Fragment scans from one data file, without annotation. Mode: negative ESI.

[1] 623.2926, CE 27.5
idx;m/e;Relative
1;59.0125;0.129
2;71.0126;0.103
3;72.9918;0.021
4;73.0283;0.021
5;75.0075;0.072
6;85.0283;0.100
7;87.0076;0.025
8;89.0232;0.023
9;99.0076;0.021
10;101.0234;0.029
11;113.0234;0.089
12;119.0493;0.987
13;120.0529;0.039
14;163.0393;1.000
15;164.0428;0.046
16;231.1598;0.051
17;519.3173;0.078
18;623.2936;0.287

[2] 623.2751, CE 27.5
idx;m/e;Relative
1;59.0126;0.040
2;71.0126;0.103
3;78.9847;0.067
4;79.9561;0.133
5;80.9640;0.825
6;87.0076;0.040
7;94.9797;0.194
8;101.0232;0.044
9;122.9748;0.066
10;125.0234;0.047
11;134.9748;0.052
12;148.9907;0.067
13;152.9852;0.079
14;164.9855;0.107
15;225.0071;0.207
16;387.2549;0.072
17;405.2661;0.045
18;623.2713;1.000

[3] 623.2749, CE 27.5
idx;m/e;Relative
1;59.0126;0.094
2;71.0126;0.141
3;78.9846;0.063
4;79.9561;0.116
5;80.9640;0.710
6;85.0282;0.067
7;94.9797;0.168
8;101.0233;0.081
9;109.0648;0.060
10;122.9747;0.062
11;125.0234;0.063
12;164.9855;0.101
13;207.1021;0.147
14;225.0072;0.165
15;225.1129;0.129
16;387.2539;0.094
17;405.2644;0.062
18;623.2681;1.000

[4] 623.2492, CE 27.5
idx;m/e;Relative
1;59.0126;0.250
2;71.0126;0.246
3;78.9578;0.876
4;79.9562;0.166
5;80.9640;0.934
6;94.9796;0.230
7;96.9684;0.148
8;101.0231;0.134
9;109.0650;0.234
10;152.9952;1.000
11;164.9854;0.182
12;207.1022;0.454
13;209.1179;0.348
14;225.0074;0.196
15;225.1130;0.358
16;241.0118;0.328
17;315.0489;0.182
18;397.1349;0.154

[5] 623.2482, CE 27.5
idx;m/e;Relative
1;59.0125;0.122
2;71.0126;0.082
3;78.9578;0.503
4;80.9639;0.044
5;85.0283;0.048
6;96.9686;0.070
7;109.0648;0.128
8;111.0443;0.060
9;152.9950;0.365
10;207.1023;0.048
11;241.0118;0.222
12;245.1911;0.050
13;289.1812;0.632
14;290.1844;0.066
15;300.0279;0.062
16;307.1904;0.083
17;315.0505;0.097
18;623.2451;1.000

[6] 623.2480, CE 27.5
idx;m/e;Relative
1;59.0127;0.058
2;71.0126;0.048
3;78.9578;0.796
4;96.9685;0.144
5;125.0964;0.068
6;152.9950;0.848
7;163.1118;0.054
8;185.1181;0.050
9;207.1023;0.076
10;209.1175;0.158
11;223.0011;0.084
12;225.1123;0.059
13;241.0118;0.308
14;245.1908;0.081
15;289.1813;0.181
16;307.1914;0.135
17;315.0487;0.145
18;623.2477;1.000

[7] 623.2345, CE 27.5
idx;m/e;Relative
1;59.0125;0.194
2;71.0125;0.086
3;73.0282;0.025
4;75.0075;0.066
5;85.0283;0.080
6;87.0076;0.025
7;99.0076;0.029
8;101.0232;0.031
9;113.0234;0.066
10;119.0492;0.864
11;120.0526;0.040
12;163.0392;1.000
13;164.0425;0.055
14;231.1599;0.147
15;314.0431;0.022
16;329.0671;0.048
17;519.3171;0.064

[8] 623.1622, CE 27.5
idx;m/e;Relative
1;59.0126;0.318
2;71.0126;0.222
3;75.0075;0.137
4;85.0283;0.174
5;91.0179;0.108
6;108.0202;0.143
7;113.0234;0.179
8;135.0079;0.155
9;137.0237;0.139
10;152.0106;0.166
11;227.0350;0.143
12;243.0662;1.000
13;255.0296;0.198
14;284.0323;0.216
15;285.0396;0.144
16;343.0470;0.102
17;358.0687;0.125
18;623.1544;0.218

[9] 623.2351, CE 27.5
idx;m/e;Relative
1;59.0126;0.043
2;71.0126;0.036
3;75.0075;0.026
4;85.0283;0.030
5;113.0235;0.033
6;119.0493;1.000
7;120.0525;0.031
8;163.0393;0.644
9;164.0427;0.029
10;315.1456;0.032
11;373.2602;0.071
12;623.2346;0.079

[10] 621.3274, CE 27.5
idx;m/e;Relative
1;59.0126;0.099
2;65.0384;0.027
3;71.0126;0.100
4;73.0282;0.020
5;85.0283;0.035
6;87.0076;0.031
7;89.0232;0.039
8;101.0232;0.074
9;113.0234;0.033
10;125.0963;0.107
11;215.1438;0.129
12;233.1545;0.420
13;234.1579;0.030
14;367.2279;0.024
15;385.2386;0.210
16;386.2424;0.026
17;403.2492;0.102
18;621.3284;1.000

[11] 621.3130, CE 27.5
idx;m/e;Relative
1;59.0125;0.213
2;71.0125;0.171
3;72.9918;0.062
4;73.0282;0.041
5;75.0075;0.181
6;85.0283;0.179
7;87.0076;0.049
8;89.0233;0.066
9;95.0127;0.035
10;96.9588;0.040
11;99.0079;0.090
12;101.0231;0.035
13;113.0234;0.171
14;185.1177;0.117
15;249.0611;0.104
16;341.2334;0.064
17;371.2436;0.377
18;621.3133;1.000

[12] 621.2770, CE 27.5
idx;m/e;Relative
1;59.0126;1.000
2;71.0126;0.511
3;73.0282;0.088
4;75.0075;0.059
5;85.0283;0.229
6;87.0077;0.065
7;89.0233;0.358
8;95.0128;0.066
9;99.0077;0.060
10;101.0234;0.223
11;113.0234;0.327
12;119.0341;0.129
13;161.0448;0.083
14;174.0168;0.078
15;211.1334;0.162
16;517.2653;0.569
17;518.2732;0.084
18;535.2754;0.330

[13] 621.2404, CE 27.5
idx;m/e;Relative
1;59.0125;0.546
2;71.0126;0.371
3;75.0075;0.174
4;85.0283;0.227
5;89.0233;0.142
6;99.0075;0.157
7;101.0230;0.136
8;112.9871;0.118
9;113.0234;0.220
10;115.0025;0.135
11;142.9978;0.172
12;174.0165;0.442
13;175.0243;0.157
14;211.1334;1.000
15;253.0928;0.164
16;267.0716;0.173
17;447.2244;0.118
18;621.2442;0.350

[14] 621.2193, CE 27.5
idx;m/e;Relative
1;59.0126;0.189
2;71.0126;0.141
3;85.0284;0.069
4;89.0233;0.063
5;101.0232;0.071
6;113.0233;0.069
7;136.0158;0.076
8;137.0236;0.124
9;151.0029;0.217
10;151.0392;0.112
11;166.0265;0.622
12;174.0162;0.078
13;181.0500;0.831
14;211.1334;0.147
15;387.1093;0.159
16;402.1324;0.085
17;417.1559;1.000
18;418.1588;0.127

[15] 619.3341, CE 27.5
idx;m/e;Relative
1;59.0126;0.174
2;71.0126;0.150
3;72.9919;0.141
4;75.0075;0.159
5;85.0283;0.161
6;87.0074;0.048
7;89.0232;0.045
8;95.0126;0.039
9;99.0077;0.076
10;113.0234;0.162
11;171.1016;0.055
12;249.0616;0.104
13;289.2542;0.045
14;307.2639;0.062
15;325.2750;0.144
16;351.2538;0.084
17;369.2647;0.359
18;619.3336;1.000

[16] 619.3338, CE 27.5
idx;m/e;Relative
1;59.0125;1.000
2;71.0126;0.390
3;72.9919;0.107
4;75.0075;0.285
5;85.0285;0.131
6;87.0076;0.102
7;89.0234;0.116
8;101.0234;0.140
9;113.0234;0.124
10;171.1021;0.402
11;185.1179;0.096
12;209.1186;0.192
13;210.1219;0.093
14;383.2248;0.219
15;401.2324;0.120
16;515.3229;0.547
17;516.3292;0.113
18;533.3318;0.138

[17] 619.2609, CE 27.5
idx;m/e;Relative
1;59.0125;1.000
2;71.0126;0.515
3;72.9919;0.035
4;73.0282;0.266
5;78.9578;0.036
6;83.0126;0.066
7;85.0283;0.140
8;89.0233;0.363
9;96.9589;0.126
10;99.0079;0.036
11;101.0233;0.372
12;113.0234;0.270
13;119.0335;0.121
14;119.0492;0.133
15;131.0339;0.071
16;149.0448;0.050
17;161.0446;0.087
18;179.0553;0.048

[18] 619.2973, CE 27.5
idx;m/e;Relative
1;59.0125;0.204
2;60.9917;0.160
3;61.9871;0.042
4;70.8771;0.085
5;71.0125;0.074
6;78.9577;0.042
7;85.0283;0.038
8;87.0076;0.083
9;88.0029;0.081
10;88.9868;1.000
11;89.0232;0.726
12;101.0232;0.056
13;113.0235;0.048
14;293.2128;0.071
15;297.0388;0.072
16;323.2234;0.205
17;547.8218;0.039
18;597.9004;0.039

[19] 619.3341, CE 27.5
idx;m/e;Relative
1;59.0125;0.293
2;71.0126;0.089
3;78.9580;0.027
4;89.0232;0.071
5;101.0235;0.076
6;113.0235;0.052
7;119.0494;0.036
8;125.0961;0.025
9;161.0450;0.034
10;197.1184;0.111
11;213.1495;0.032
12;230.0659;0.030
13;253.0931;0.235
14;291.1973;0.127
15;323.2228;1.000
16;324.2240;0.086
17;383.2215;0.036
18;401.2318;0.033

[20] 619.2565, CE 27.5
idx;m/e;Relative
1;78.9579;0.037
2;152.9952;0.027
3;255.2336;0.025
4;415.1579;0.037
5;416.1642;0.157
6;417.1686;0.026
7;430.1808;0.036
8;459.1831;1.000
9;460.1862;0.144
10;473.1984;0.165
11;474.2057;0.069
12;518.1960;0.479
13;519.1978;0.054
14;532.2112;0.100
15;533.2198;0.935
16;534.2233;0.159
17;587.2285;0.079
18;619.2565;0.596

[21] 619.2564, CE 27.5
idx;m/e;Relative
1;78.9578;0.164
2;152.9951;0.087
3;255.2328;0.131
4;391.2249;0.039
5;415.1537;0.042
6;416.1628;0.127
7;417.1665;0.031
8;459.1827;1.000
9;460.1858;0.144
10;473.1985;0.148
11;474.2050;0.053
12;518.1964;0.484
13;519.1999;0.078
14;532.2145;0.075
15;533.2194;0.887
16;534.2227;0.159
17;587.2292;0.096
18;619.2570;0.672

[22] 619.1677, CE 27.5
idx;m/e;Relative
1;59.0125;0.190
2;71.0126;0.162
3;75.0075;0.120
4;85.0283;0.179
5;96.9589;0.066
6;99.0077;0.113
7;113.0234;0.234
8;134.0364;0.584
9;149.0599;0.063
10;160.0158;0.144
11;175.0391;0.176
12;193.0501;0.412
13;249.0612;0.105
14;267.0718;0.379
15;425.1096;0.085
16;443.1197;1.000
17;444.1230;0.118
18;619.1669;0.258

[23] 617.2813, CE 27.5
idx;m/e;Relative
1;57.0333;0.052
2;59.0125;0.363
3;71.0126;0.241
4;72.9919;0.053
5;75.0075;0.292
6;85.0283;0.277
7;87.0076;0.070
8;89.0232;0.060
9;99.0076;0.103
10;101.0233;0.064
11;113.0234;0.256
12;125.0235;0.038
13;169.0134;0.043
14;171.1019;0.108
15;175.0246;0.035
16;209.1178;0.103
17;465.1196;0.037
18;617.2816;1.000

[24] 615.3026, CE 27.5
idx;m/e;Relative
1;57.0332;0.057
2;59.0125;0.194
3;71.0126;0.261
4;72.9918;0.058
5;73.0283;0.032
6;75.0076;0.274
7;85.0283;0.322
8;87.0075;0.071
9;89.0232;0.093
10;95.0128;0.031
11;99.0077;0.090
12;101.0233;0.079
13;113.0234;0.240
14;171.1019;0.040
15;175.0240;0.036
16;285.1250;0.083
17;571.2458;0.088
18;615.3028;1.000

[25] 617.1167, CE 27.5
idx;m/e;Relative
1;65.0020;0.033
2;83.0126;0.102
3;107.0126;0.059
4;113.9948;0.025
5;125.0235;0.099
6;151.0028;0.385
7;169.0134;1.000
8;170.0169;0.031
9;174.0161;0.037
10;300.0276;0.026
11;447.0931;0.040

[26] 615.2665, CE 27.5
idx;m/e;Relative
1;59.0126;0.385
2;69.0334;0.107
3;71.0126;0.516
4;73.0283;0.084
5;75.0074;0.083
6;85.0284;0.212
7;89.0232;0.267
8;101.0233;0.080
9;111.0442;0.490
10;113.0234;0.101
11;121.1014;0.107
12;131.0341;0.088
13;181.0864;0.220
14;199.0970;0.866
15;315.1449;1.000
16;316.1484;0.092
17;433.1714;0.103
18;615.2662;0.404

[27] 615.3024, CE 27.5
idx;m/e;Relative
1;57.0333;0.052
2;59.0125;0.210
3;71.0126;0.262
4;72.9919;0.063
5;75.0075;0.277
6;85.0283;0.301
7;87.0075;0.072
8;89.0232;0.076
9;95.0128;0.037
10;99.0076;0.088
11;101.0232;0.072
12;113.0234;0.277
13;165.0184;0.066
14;180.0418;0.036
15;195.0657;0.050
16;225.0765;0.036
17;300.0274;0.037
18;615.3026;1.000

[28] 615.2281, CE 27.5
idx;m/e;Relative
1;59.0126;0.135
2;71.0126;0.094
3;108.0206;0.658
4;109.0286;0.333
5;137.0234;0.155
6;152.0107;0.600
7;153.0186;0.198
8;165.0186;0.838
9;179.0344;0.210
10;180.0422;0.418
11;190.0630;0.070
12;194.0577;0.079
13;195.0658;0.603
14;210.0530;0.085
15;225.0765;0.377
16;359.1503;0.330
17;567.2236;0.327
18;615.2292;1.000

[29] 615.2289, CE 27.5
idx;m/e;Relative
1;59.0125;0.200
2;71.0126;0.105
3;73.0283;0.075
4;83.0125;0.062
5;99.0074;0.077
6;101.0234;0.092
7;111.0078;0.118
8;113.9948;0.422
9;115.0027;0.173
10;139.0026;0.068
11;156.0056;0.458
12;166.9978;0.066
13;174.0162;1.000
14;175.0225;0.064
15;300.0269;0.060
16;301.0360;0.068
17;447.0933;0.066
18;511.2168;0.093

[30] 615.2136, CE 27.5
idx;m/e;Relative
1;59.0125;0.272
2;71.0126;0.411
3;72.9918;0.067
4;75.0075;0.183
5;83.0489;0.044
6;85.0283;0.317
7;87.0075;0.487
8;89.0231;0.170
9;95.0126;0.067
10;99.0077;0.132
11;113.0234;0.359
12;129.0184;0.045
13;197.0808;0.048
14;249.0614;1.000
15;250.0648;0.055
16;267.0722;0.860
17;337.0772;0.284
18;615.2127;0.214

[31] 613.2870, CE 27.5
idx;m/e;Relative
1;57.0332;0.039
2;59.0125;0.404
3;71.0126;0.574
4;73.0282;0.070
5;83.0125;0.035
6;85.0282;0.197
7;89.0232;0.294
8;99.0078;0.049
9;101.0233;0.061
10;113.0234;0.051
11;121.1014;0.117
12;131.0342;0.056
13;165.0911;0.078
14;183.1020;0.038
15;209.1178;0.046
16;297.1349;0.072
17;315.1449;0.453
18;613.2867;1.000

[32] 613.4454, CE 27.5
idx;m/e;Relative
1;59.0124;0.025
2;95.0491;0.073
3;113.0962;0.022
4;195.1386;0.156
5;277.2173;0.151
6;278.1144;0.059
7;295.2280;1.000
8;296.2318;0.082
9;317.2099;0.439
10;318.2118;0.042
11;361.2001;0.058
12;613.4413;0.177

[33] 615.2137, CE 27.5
idx;m/e;Relative
1;59.0126;0.330
2;71.0125;0.424
3;72.9919;0.072
4;75.0074;0.193
5;83.0490;0.063
6;85.0283;0.344
7;87.0076;0.492
8;89.0231;0.177
9;95.0129;0.065
10;99.0078;0.103
11;113.0234;0.388
12;249.0616;1.000
13;250.0652;0.075
14;267.0723;0.990
15;268.0754;0.052
16;315.1441;0.056
17;337.0780;0.398
18;615.2155;0.284

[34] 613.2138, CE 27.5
idx;m/e;Relative
1;59.0125;0.062
2;71.0125;0.083
3;73.0282;0.015
4;85.0283;0.050
5;89.0231;0.032
6;95.0127;0.012
7;101.0234;0.015
8;108.0205;0.544
9;109.0284;0.471
10;110.0319;0.016
11;113.0233;0.015
12;123.0077;0.018
13;152.0106;0.544
14;153.0184;0.313
15;315.0716;0.021
16;463.1628;0.012
17;465.1757;0.036
18;613.2136;1.000

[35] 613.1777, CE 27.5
idx;m/e;Relative
1;108.0205;0.302
2;109.0285;0.528
3;151.0387;0.076
4;152.0107;0.420
5;153.0184;0.825
6;167.0328;0.065
7;179.0344;0.136
8;195.0288;0.077
9;207.0493;0.067
10;285.0793;0.071
11;297.0602;0.206
12;315.0717;0.164
13;327.0884;0.114
14;405.1198;0.095
15;407.0989;0.161
16;451.0880;1.000
17;452.0914;0.120
18;493.1367;0.344

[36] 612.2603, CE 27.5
idx;m/e;Relative
1;58.0285;0.062
2;59.0125;0.040
3;71.0126;0.041
4;74.0235;0.149
5;86.0236;0.046
6;87.0552;0.041
7;99.0553;0.124
8;128.0344;0.355
9;143.0454;0.452
10;160.0065;0.135
11;177.0335;0.051
12;179.0455;0.086
13;210.0883;0.090
14;254.0782;0.139
15;272.0890;0.244
16;288.0659;0.075
17;306.0767;1.000
18;307.0799;0.062

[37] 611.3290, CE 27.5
idx;m/e;Relative
1;59.0125;0.275
2;71.0125;0.269
3;73.0283;0.060
4;85.0282;0.098
5;87.0075;0.060
6;89.0232;0.125
7;101.0232;0.160
8;113.0233;0.096
9;125.0233;0.059
10;181.0860;0.063
11;211.1335;0.080
12;213.1494;0.452
13;287.2227;0.149
14;397.1349;0.180
15;415.1456;0.114
16;431.2640;0.053
17;449.2752;0.190
18;611.3284;1.000

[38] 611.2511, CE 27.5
idx;m/e;Relative
1;59.0125;0.111
2;122.0601;0.144
3;160.0636;0.075
4;209.1183;0.126
5;213.1027;0.353
6;215.1185;0.153
7;239.1188;0.217
8;241.1345;0.172
9;285.1248;1.000
10;286.1278;0.096
11;463.1765;0.082
12;479.2083;0.114
13;493.2252;0.232
14;535.2350;0.581
15;536.2355;0.108
16;538.2207;0.177
17;579.2239;0.184
18;611.2505;0.102

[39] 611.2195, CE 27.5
idx;m/e;Relative
1;57.0332;0.052
2;59.0125;0.297
3;71.0126;0.240
4;72.9917;0.086
5;73.0282;0.075
6;75.0075;0.274
7;83.0126;0.043
8;85.0283;0.288
9;87.0074;0.076
10;89.0232;0.085
11;95.0128;0.040
12;97.0284;0.029
13;99.0077;0.091
14;101.0234;0.085
15;113.0234;0.312
16;175.0241;0.037
17;567.2299;1.000
18;568.2340;0.111

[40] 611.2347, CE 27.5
idx;m/e;Relative
1;59.0125;0.208
2;69.0333;0.105
3;71.0126;0.271
4;75.0075;0.424
5;85.0283;0.276
6;87.0076;0.105
7;88.9868;0.260
8;89.0232;0.089
9;99.0077;0.131
10;113.0234;0.308
11;137.0236;0.104
12;139.1118;0.125
13;181.0863;0.352
14;183.1019;0.217
15;300.0273;0.111
16;427.1245;0.177
17;445.1346;0.192
18;611.2343;1.000

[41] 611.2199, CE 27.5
idx;m/e;Relative
1;59.0126;0.364
2;71.0126;0.307
3;72.9917;0.088
4;75.0076;0.131
5;85.0283;0.219
6;87.0077;0.094
7;89.0233;0.117
8;99.0078;0.117
9;101.0234;0.130
10;113.0234;0.265
11;181.0860;0.091
12;249.0613;0.238
13;251.1292;0.103
14;267.0726;0.187
15;361.1507;0.109
16;567.2253;0.122
17;593.2061;0.070
18;611.2184;1.000

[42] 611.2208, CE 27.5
idx;m/e;Relative
1;59.0125;0.301
2;71.0126;0.220
3;75.0075;0.224
4;85.0282;0.267
5;113.0233;0.270
6;271.0254;0.112
7;299.0191;0.150
8;300.0241;0.131
9;301.0298;0.205
10;302.0383;0.129
11;303.0407;0.091
12;371.0768;0.165
13;401.0809;0.092
14;449.1477;0.232
15;464.0876;0.144
16;491.1191;0.261
17;567.2294;1.000
18;568.2336;0.130

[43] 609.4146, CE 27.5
idx;m/e;Relative
1;95.0491;0.401
2;183.1382;0.020
3;195.1384;0.101
4;197.1172;0.021
5;223.1337;0.087
6;246.1236;0.131
7;275.2021;0.047
8;278.1136;0.754
9;279.1170;0.053
10;293.2125;1.000
11;294.2157;0.090
12;315.1945;0.233
13;572.3212;0.051
14;609.4188;0.088

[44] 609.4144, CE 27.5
idx;m/e;Relative
1;59.0126;0.067
2;95.0492;0.040
3;121.1013;0.289
4;171.1020;0.740
5;172.1056;0.038
6;183.1391;0.042
7;197.1181;0.038
8;207.1007;0.039
9;231.2121;0.054
10;275.2018;0.979
11;276.2058;0.056
12;278.1146;0.118
13;293.2125;1.000
14;294.2161;0.109
15;315.1942;0.574
16;316.1995;0.041
17;359.1844;0.131
18;609.4136;0.899

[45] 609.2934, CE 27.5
idx;m/e;Relative
1;59.0126;0.476
2;61.9871;0.498
3;71.0126;0.569
4;73.0283;0.332
5;79.9561;0.263
6;80.9640;1.000
7;85.0283;0.201
8;89.0232;0.434
9;94.9796;0.235
10;99.0077;0.903
11;101.0233;0.240
12;113.0234;0.373
13;149.0448;0.472
14;161.0447;0.169
15;164.9857;0.197
16;191.0557;0.352
17;225.0074;0.237
18;315.1967;0.186

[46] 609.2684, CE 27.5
idx;m/e;Relative
1;71.0129;0.015
2;78.9578;0.612
3;80.9639;0.051
4;82.9599;0.039
5;96.9685;0.096
6;152.9950;0.706
7;171.0056;0.023
8;195.1388;0.076
9;211.1335;0.030
10;223.0009;0.089
11;223.1337;0.061
12;241.0118;0.288
13;259.0216;0.025
14;275.2023;0.042
15;293.2123;0.373
16;294.2169;0.041
17;315.0498;0.128
18;609.2670;1.000

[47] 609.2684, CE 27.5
idx;m/e;Relative
1;59.0123;0.039
2;61.9871;0.020
3;71.0126;0.020
4;71.0490;0.022
5;78.9578;0.638
6;80.9638;0.030
7;96.9685;0.137
8;152.9949;1.000
9;171.0057;0.030
10;209.1181;0.066
11;211.1324;0.024
12;223.0013;0.098
13;235.1701;0.081
14;241.0113;0.233
15;275.2024;0.088
16;293.2126;0.177
17;315.0489;0.169
18;609.2674;0.852

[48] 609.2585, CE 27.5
idx;m/e;Relative
1;71.0125;0.075
2;78.9846;0.050
3;79.9560;0.109
4;80.9639;0.620
5;87.0075;0.033
6;94.9796;0.150
7;101.0234;0.026
8;106.9796;0.026
9;122.9749;0.054
10;125.0236;0.030
11;134.9749;0.050
12;148.9904;0.053
13;152.9853;0.086
14;164.9854;0.124
15;182.9958;0.025
16;206.9961;0.033
17;225.0069;0.192
18;609.2584;1.000

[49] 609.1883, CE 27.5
idx;m/e;Relative
1;59.0125;0.115
2;71.0126;0.144
3;75.0075;0.080
4;85.0282;0.158
5;87.0075;0.062
6;89.0231;0.049
7;95.0126;0.031
8;99.0074;0.046
9;113.0233;0.245
10;267.0721;1.000
11;268.0750;0.043
12;271.0245;0.105
13;299.0199;0.196
14;300.0268;0.046
15;301.0352;0.156
16;447.0941;0.047
17;462.0796;0.050
18;463.0867;0.066

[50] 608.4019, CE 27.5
idx;m/e;Relative
1;61.9871;1.000

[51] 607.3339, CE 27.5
idx;m/e;Relative
1;57.0331;0.055
2;59.0126;1.000
3;71.0126;0.302
4;73.0284;0.082
5;85.0283;0.164
6;87.0077;0.067
7;101.0233;0.127
8;113.0231;0.152
9;125.0236;0.071
10;155.1068;0.063
11;201.1485;0.073
12;209.1180;0.077
13;230.1516;0.059
14;299.0208;0.054
15;359.2804;0.198
16;503.3228;0.971
17;504.3242;0.144
18;521.3325;0.361

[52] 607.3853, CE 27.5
idx;m/e;Relative
1;59.0125;0.086
2;61.9871;0.440
3;71.0126;0.083
4;78.9578;0.307
5;79.9561;0.139
6;80.9640;0.391
7;94.9796;0.094
8;108.0204;0.117
9;152.0108;0.075
10;152.9953;0.335
11;164.9855;0.072
12;195.1387;0.097
13;205.1230;0.097
14;223.1336;1.000
15;224.1382;0.082
16;225.0072;0.115
17;241.0124;0.143
18;291.1961;0.146

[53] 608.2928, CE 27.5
idx;m/e;Relative
1;61.9871;1.000
2;71.0126;0.026
3;79.9561;0.042
4;80.9640;0.156
5;94.9797;0.039
6;164.9855;0.024
7;225.0072;0.039

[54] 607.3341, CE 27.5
idx;m/e;Relative
1;59.0126;0.945
2;71.0126;0.322
3;73.0283;0.102
4;75.0076;0.092
5;83.0128;0.060
6;85.0283;0.280
7;87.0076;0.052
8;89.0233;0.074
9;99.0077;0.077
10;101.0233;0.214
11;113.0233;0.234
12;161.0447;0.054
13;201.1492;0.138
14;267.0719;0.114
15;345.1925;0.048
16;503.3232;1.000
17;504.3266;0.170
18;521.3337;0.221

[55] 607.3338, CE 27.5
idx;m/e;Relative
1;59.0125;0.173
2;71.0125;0.213
3;72.9917;0.061
4;75.0074;0.169
5;79.9561;0.059
6;80.9639;0.229
7;85.0283;0.174
8;87.0076;0.089
9;89.0232;0.059
10;94.9797;0.055
11;99.0077;0.073
12;113.0234;0.172
13;209.1178;0.058
14;225.0067;0.056
15;249.0618;0.094
16;327.2539;0.124
17;357.2646;0.415
18;607.3331;1.000

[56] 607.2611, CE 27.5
idx;m/e;Relative
1;59.0126;0.327
2;71.0126;0.350
3;73.0282;0.091
4;75.0075;0.077
5;83.0490;0.083
6;87.0076;0.110
7;89.0233;0.277
8;97.0286;0.079
9;101.0233;0.285
10;113.0235;0.152
11;125.0232;0.098
12;161.0449;0.190
13;179.0551;0.092
14;209.1178;1.000
15;235.0818;0.076
16;339.0145;0.124
17;397.1351;0.255
18;415.1465;0.199

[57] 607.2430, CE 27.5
idx;m/e;Relative
1;61.9871;0.094
2;71.0126;0.112
3;78.9578;0.054
4;78.9846;0.064
5;79.9561;0.329
6;80.9640;0.850
7;94.9797;0.190
8;108.0207;0.110
9;122.9747;0.078
10;134.9748;0.057
11;148.9905;0.069
12;152.0107;0.066
13;152.9850;0.080
14;152.9952;0.053
15;164.9856;0.140
16;225.0071;0.231
17;509.1702;0.140
18;607.2433;1.000

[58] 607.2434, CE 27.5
idx;m/e;Relative
1;59.0126;0.081
2;71.0126;0.133
3;78.9847;0.051
4;79.9561;0.105
5;80.9640;0.665
6;85.0282;0.057
7;94.9797;0.157
8;101.0233;0.052
9;122.9748;0.059
10;125.0237;0.042
11;134.9750;0.046
12;148.9906;0.063
13;152.9854;0.077
14;164.9857;0.130
15;209.1177;0.106
16;225.0070;0.187
17;397.1353;0.056
18;607.2428;1.000

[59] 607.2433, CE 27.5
idx;m/e;Relative
1;71.0125;0.068
2;78.9846;0.052
3;79.9561;0.150
4;80.9639;0.708
5;85.0284;0.028
6;87.0076;0.027
7;94.9796;0.159
8;101.0231;0.032
9;106.9797;0.031
10;122.9746;0.044
11;125.0236;0.029
12;134.9751;0.044
13;148.9904;0.057
14;152.9850;0.075
15;164.9856;0.105
16;206.9963;0.027
17;225.0070;0.165
18;607.2434;1.000

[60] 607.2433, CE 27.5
idx;m/e;Relative
1;59.0126;0.050
2;71.0126;0.127
3;78.9847;0.072
4;79.9561;0.149
5;80.9640;0.804
6;85.0283;0.074
7;87.0076;0.057
8;94.9797;0.186
9;113.0234;0.044
10;122.9747;0.079
11;125.0235;0.042
12;134.9747;0.056
13;148.9905;0.068
14;152.9856;0.084
15;164.9857;0.121
16;225.0070;0.188
17;357.2644;0.101
18;607.2436;1.000

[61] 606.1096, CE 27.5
idx;m/e;Relative
1;59.0126;0.469
2;70.0637;0.305
3;71.0126;0.443
4;73.0282;0.205
5;75.0076;0.215
6;113.0234;0.293
7;148.0158;0.308
8;177.0185;0.779
9;204.0295;0.810
10;230.0085;0.352
11;271.0255;0.239
12;340.0460;0.487
13;357.0491;0.344
14;358.0562;0.222
15;426.1044;0.945
16;452.0832;0.852
17;544.1100;0.215
18;562.1212;1.000

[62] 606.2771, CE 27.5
idx;m/e;Relative
1;61.9871;1.000
2;71.0126;0.022
3;78.9578;0.100
4;79.9561;0.034
5;80.9639;0.142
6;94.9796;0.031
7;152.9951;0.123
8;164.9855;0.021
9;225.0071;0.029
10;241.0120;0.039
11;291.1967;0.089
12;315.0474;0.026

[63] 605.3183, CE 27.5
idx;m/e;Relative
1;56.0444;0.050
2;59.0125;0.354
3;71.0126;0.125
4;85.0280;0.056
5;89.0232;0.150
6;93.0281;0.053
7;101.0231;0.159
8;188.8905;0.053
9;253.0927;0.458
10;275.3390;0.055
11;291.1960;0.384
12;303.3187;0.069
13;309.2078;1.000
14;310.2096;0.092

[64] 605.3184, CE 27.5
idx;m/e;Relative
1;59.0125;1.000
2;71.0126;0.465
3;72.9918;0.093
4;73.0281;0.155
5;75.0075;0.116
6;83.0126;0.091
7;85.0283;0.298
8;89.0232;0.162
9;101.0233;0.234
10;113.0234;0.228
11;125.0237;0.073
12;181.1218;0.075
13;501.3071;0.753
14;502.3105;0.106
15;519.3195;0.236
16;545.2969;0.079
17;563.3063;0.087
18;605.3232;0.296

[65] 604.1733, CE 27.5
idx;m/e;Relative
1;57.0331;0.032
2;69.0333;0.038
3;85.0283;0.450
4;87.0439;0.073
5;96.0443;1.000
6;97.0284;0.051
7;111.0441;0.030
8;113.0234;0.035
9;115.0390;0.047
10;128.0344;0.092
11;129.0185;0.110
12;141.0188;0.047
13;142.0136;0.135
14;158.0451;0.279
15;172.0243;0.039
16;202.0357;0.171
17;262.0570;0.417
18;263.0599;0.031

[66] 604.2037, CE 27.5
idx;m/e;Relative
1;59.0125;0.122
2;71.0125;0.092
3;119.0490;0.077
4;134.0364;1.000
5;135.0446;0.236
6;149.0235;0.249
7;149.0599;0.824
8;164.0472;0.162
9;175.0030;0.402
10;190.0265;0.936
11;191.0331;0.109
12;203.0580;0.077
13;205.0501;0.909
14;223.0609;0.344
15;380.1355;0.114
16;398.1459;0.171
17;454.1353;0.301
18;604.2032;0.581

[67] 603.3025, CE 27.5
idx;m/e;Relative
1;59.0125;0.519
2;71.0126;0.224
3;89.0231;0.117
4;97.0645;0.054
5;101.0234;0.149
6;113.0231;0.091
7;125.0963;0.078
8;163.1119;0.071
9;171.1015;0.101
10;185.1174;0.092
11;191.1431;0.081
12;209.1178;0.212
13;245.1907;0.172
14;253.0928;0.454
15;289.1813;1.000
16;290.1850;0.099
17;307.1917;0.996
18;308.1946;0.111

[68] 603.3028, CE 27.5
idx;m/e;Relative
1;59.0125;1.000
2;71.0126;0.574
3;72.9917;0.037
4;73.0282;0.159
5;83.0126;0.057
6;85.0283;0.156
7;87.0075;0.048
8;89.0232;0.454
9;95.0128;0.045
10;101.0233;0.355
11;113.0234;0.385
12;119.0339;0.192
13;143.0341;0.058
14;161.0448;0.091
15;179.0555;0.107
16;543.2818;0.105
17;561.2922;0.100
18;603.3090;0.032

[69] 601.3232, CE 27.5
idx;m/e;Relative
1;59.0125;0.496
2;71.0126;0.572
3;73.0282;0.108
4;83.0126;0.125
5;85.0283;0.167
6;87.0076;0.632
7;89.0232;0.444
8;101.0232;0.309
9;113.0234;0.378
10;119.0339;0.126
11;143.0341;0.098
12;161.0447;0.149
13;179.0555;0.197
14;277.2173;1.000
15;291.2332;0.267
16;319.2274;0.095
17;323.0981;0.146
18;341.1088;0.530

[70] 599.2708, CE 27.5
idx;m/e;Relative
1;57.0332;0.067
2;59.0125;0.546
3;67.0540;0.054
4;69.0332;0.086
5;71.0126;0.094
6;85.0284;0.050
7;101.0233;0.063
8;125.0963;0.154
9;128.0341;0.051
10;143.0456;0.090
11;151.0755;0.075
12;152.9949;0.054
13;169.0862;0.561
14;171.1017;0.062
15;181.0864;1.000
16;306.0763;0.061
17;307.0796;0.055
18;599.2787;0.058

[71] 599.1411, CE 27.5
idx;m/e;Relative
1;59.0125;0.109
2;109.0285;0.058
3;121.0286;0.052
4;138.0188;0.156
5;185.1177;0.059
6;271.0248;0.192
7;299.0193;0.121
8;303.0511;0.164
9;377.0283;0.055
10;407.0778;0.112
11;409.0559;0.082
12;423.0743;0.149
13;437.0512;0.142
14;438.0590;0.095
15;452.0749;0.918
16;453.0822;1.000
17;454.0869;0.112
18;599.1408;0.691

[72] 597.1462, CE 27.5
idx;m/e;Relative
1;71.0125;0.307
2;72.9918;0.304
3;85.0284;0.154
4;99.0076;0.676
5;113.0233;0.207
6;123.0077;0.232
7;124.0156;0.162
8;125.0234;0.930
9;149.9950;0.270
10;151.0028;0.460
11;153.0185;0.217
12;165.0184;0.225
13;168.0056;0.301
14;169.0134;0.171
15;313.0565;0.358
16;445.0990;0.631
17;489.0888;1.000
18;597.1511;0.312

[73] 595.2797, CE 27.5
idx;m/e;Relative
1;59.0126;0.053
2;71.0126;0.098
3;78.9847;0.072
4;79.9561;0.124
5;80.9640;0.763
6;85.0283;0.039
7;94.9797;0.172
8;101.0234;0.036
9;106.9798;0.034
10;122.9747;0.060
11;125.0235;0.033
12;134.9749;0.056
13;148.9905;0.061
14;152.9854;0.077
15;164.9856;0.117
16;206.9967;0.035
17;225.0072;0.183
18;595.2788;1.000

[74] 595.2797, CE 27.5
idx;m/e;Relative
1;59.0126;0.053
2;71.0126;0.098
3;78.9847;0.072
4;79.9561;0.124
5;80.9640;0.763
6;85.0283;0.039
7;94.9797;0.172
8;101.0234;0.036
9;106.9798;0.034
10;122.9747;0.060
11;125.0235;0.033
12;134.9749;0.056
13;148.9905;0.061
14;152.9854;0.077
15;164.9856;0.117
16;206.9967;0.035
17;225.0072;0.183
18;595.2788;1.000

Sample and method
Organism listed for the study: Albizia julibrissin
MS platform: Q Exactive
Data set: Reference metabolome of Albizia julibrissin, several tissues, redundant spectra removed
